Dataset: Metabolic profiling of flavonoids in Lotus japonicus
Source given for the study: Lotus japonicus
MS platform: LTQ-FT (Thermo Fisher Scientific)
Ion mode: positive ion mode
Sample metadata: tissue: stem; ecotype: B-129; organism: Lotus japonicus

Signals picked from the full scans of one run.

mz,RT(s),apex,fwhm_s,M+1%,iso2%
737.4162,2969,3.9e4,11,45,-
295.2685,2970,1.1e5,11,9,-
1101.7039,2970,6.9e4,232,72,-
570.7408,2970,4.7e4,10,55,-
1089.4969,2970,2.2e4,15,-,-
250.2104,2971,6.8e4,6,-,-
1046.0334,2971,5.7e4,9,35,-
261.1319,2971,4.3e4,13,-,-
1049.5431,2971,3.9e4,13,-,-
376.0343,2971,3.3e4,7,-,-
1036.5251,2971,3.1e4,9,129,-
574.7382,2971,3.0e4,16,-,-
344.2294,2971,2.3e4,53,-,-
522.7705,2972,1.2e5,14,51,-
295.2685,2972,1.0e5,8,-,-
522.7572,2972,5.2e4,17,59,-
899.4712,2972,5.0e4,15,53,-
1056.5231,2972,3.9e4,10,111,-
1054.0450,2972,3.8e4,11,126,-
1076.4888,2972,3.6e4,12,102,-
1090.5902,2972,3.3e4,14,68,-
1154.4559,2972,3.1e4,14,77,59
1064.5053,2973,7.2e4,11,110,-
348.5153,2973,4.2e4,11,54,-
1046.4530,2973,2.2e4,17,60,-
305.1584,2974,3.1e4,56,-,-
1153.4523,2975,4.2e4,15,-,-
1072.4914,2975,2.9e4,10,107,-
591.2546,2975,2.1e4,6,50,-
835.4024,2977,3.1e4,13,59,-
817.3917,2977,3.0e4,12,49,-
535.1992,2977,2.3e4,9,-,-
870.4402,2978,5.1e4,13,41,-
875.3957,2979,3.7e4,11,40,-
897.3480,2979,2.7e4,7,90,-
250.2104,2980,7.1e4,9,-,-
773.1320,2982,7.0e4,10,32,51
355.6096,2982,2.9e4,10,32,-
535.1841,2983,5.7e4,10,25,-
395.5989,2983,4.7e4,10,41,-
